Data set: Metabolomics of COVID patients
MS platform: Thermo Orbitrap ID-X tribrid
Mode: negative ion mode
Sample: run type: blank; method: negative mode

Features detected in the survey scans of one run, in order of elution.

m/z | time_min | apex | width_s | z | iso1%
362.9802 | 10.33 | 2.0e4 | 13 | - | -
287.1799 | 10.33 | 2.0e4 | 13 | - | -
263.0054 | 10.33 | 1.9e4 | 10 | - | -
417.0273 | 10.33 | 1.7e4 | 12 | - | -
330.8917 | 10.33 | 1.6e4 | 15 | - | -
329.2258 | 10.34 | 4.0e5 | 14 | 1 | 19
118.9243 | 10.34 | 9.1e4 | 33 | - | -
378.9918 | 10.34 | 5.1e4 | 20 | - | -
432.9818 | 10.34 | 4.0e4 | 17 | - | -
467.0031 | 10.34 | 3.8e4 | 20 | - | -
374.9980 | 10.34 | 3.7e4 | 16 | - | -
436.9935 | 10.34 | 3.6e4 | 15 | - | -
450.9917 | 10.34 | 3.4e4 | 18 | - | -
376.9766 | 10.34 | 3.2e4 | 18 | - | -
464.9875 | 10.34 | 3.1e4 | 20 | - | -
475.0092 | 10.34 | 3.1e4 | 12 | - | -
447.0170 | 10.34 | 2.9e4 | 39 | - | -
357.0075 | 10.34 | 2.7e4 | 15 | - | -
458.9971 | 10.34 | 2.4e4 | 28 | - | -
561.0243 | 10.34 | 2.1e4 | 4 | - | -
480.9815 | 10.34 | 2.1e4 | 8 | - | -
502.9837 | 10.34 | 1.9e4 | 17 | - | -
173.1144 | 10.34 | 1.9e4 | 16 | - | -
539.0212 | 10.34 | 1.8e4 | 10 | - | -
461.0327 | 10.34 | 1.7e4 | 12 | - | -
102.9465 | 10.34 | 1.6e4 | 4 | - | -
369.1658 | 10.35 | 6.5e4 | 25 | - | -
354.9919 | 10.35 | 5.9e4 | 17 | - | -
417.0073 | 10.35 | 3.5e4 | 20 | - | -
416.9876 | 10.35 | 3.3e4 | 14 | - | -
470.9974 | 10.35 | 3.2e4 | 20 | - | -
490.9837 | 10.35 | 3.2e4 | 23 | - | -
492.9995 | 10.35 | 3.0e4 | 20 | - | -
388.9766 | 10.35 | 2.8e4 | 16 | - | -
431.0227 | 10.35 | 2.7e4 | 16 | - | -
529.0187 | 10.35 | 2.4e4 | 25 | - | -
507.0153 | 10.35 | 2.4e4 | 20 | - | -
441.0070 | 10.35 | 2.3e4 | 13 | - | -
413.1911 | 10.35 | 2.2e4 | 16 | - | -
132.9454 | 10.35 | 2.2e4 | 11 | - | -
463.0105 | 10.35 | 2.2e4 | 23 | - | -
407.0045 | 10.35 | 2.1e4 | 19 | - | -
427.0109 | 10.35 | 2.1e4 | 11 | - | -
313.1580 | 10.35 | 2.0e4 | 14 | - | -
336.9651 | 10.35 | 1.6e4 | 5 | - | -
330.9745 | 10.35 | 1.6e4 | 3 | - | -
520.9935 | 10.35 | 1.5e4 | 6 | - | -
293.1692 | 10.36 | 2.5e5 | 13 | - | -
440.9878 | 10.36 | 4.5e4 | 22 | - | -
452.9877 | 10.36 | 4.2e4 | 15 | - | -
398.9973 | 10.36 | 3.5e4 | 18 | - | -
417.2585 | 10.36 | 2.9e4 | 23 | - | -
481.0186 | 10.36 | 2.6e4 | 23 | - | -
366.9916 | 10.36 | 2.6e4 | 20 | - | -
424.9947 | 10.36 | 2.6e4 | 14 | - | -
194.9839 | 10.36 | 2.6e4 | 45 | - | -
361.1552 | 10.36 | 2.5e4 | 12 | - | -
498.2785 | 10.36 | 2.3e4 | 10 | - | -
325.1945 | 10.36 | 2.3e4 | 18 | - | -
311.1792 | 10.36 | 2.1e4 | 3 | - | -
362.8671 | 10.36 | 2.1e4 | 60 | - | -
228.1634 | 10.36 | 2.0e4 | 5 | - | -
391.0112 | 10.36 | 2.0e4 | 11 | - | -
561.0050 | 10.36 | 1.8e4 | 3 | - | -
229.0487 | 10.36 | 1.8e4 | 2 | - | -
446.9784 | 10.36 | 1.7e4 | 3 | - | -
331.2414 | 10.36 | 4.9e4 | 15 | - | -
468.9995 | 10.36 | 3.3e4 | 16 | - | -
290.9807 | 10.36 | 2.6e4 | 19 | - | -
528.9990 | 10.36 | 2.6e4 | 17 | - | -
497.0128 | 10.36 | 2.5e4 | 22 | - | -
237.1442 | 10.36 | 2.4e4 | 16 | - | -
481.0007 | 10.36 | 2.1e4 | 10 | - | -
345.2204 | 10.36 | 2.0e4 | 13 | - | -
270.2014 | 10.36 | 2.0e4 | 11 | - | -
412.9761 | 10.36 | 1.9e4 | 10 | - | -
477.0255 | 10.36 | 1.8e4 | 5 | - | -
372.9821 | 10.37 | 5.1e4 | 15 | - | -
419.0033 | 10.37 | 4.3e4 | 13 | - | -
388.9960 | 10.37 | 3.4e4 | 22 | - | -
392.9884 | 10.37 | 3.2e4 | 17 | - | -
485.0130 | 10.37 | 3.0e4 | 17 | - | -
515.0029 | 10.37 | 2.9e4 | 28 | - | -
431.0034 | 10.37 | 2.9e4 | 17 | - | -
503.0032 | 10.37 | 2.7e4 | 20 | - | -
400.9764 | 10.37 | 2.6e4 | 12 | - | -
486.9899 | 10.37 | 2.5e4 | 15 | - | -
461.0130 | 10.37 | 2.5e4 | 18 | - | -
462.9911 | 10.37 | 2.4e4 | 18 | - | -
425.0135 | 10.37 | 2.4e4 | 17 | - | -
513.0243 | 10.37 | 2.3e4 | 16 | - | -
458.9781 | 10.37 | 2.3e4 | 16 | - | -
459.0163 | 10.37 | 2.2e4 | 15 | - | -
535.0090 | 10.37 | 2.1e4 | 20 | - | -
326.9997 | 10.37 | 2.0e4 | 16 | - | -
306.9022 | 10.37 | 2.0e4 | 16 | - | -
565.0359 | 10.37 | 1.9e4 | 17 | - | -
364.9763 | 10.37 | 1.8e4 | 6 | - | -
521.0117 | 10.37 | 1.7e4 | 4 | - | -
294.9751 | 10.37 | 1.7e4 | 16 | - | -
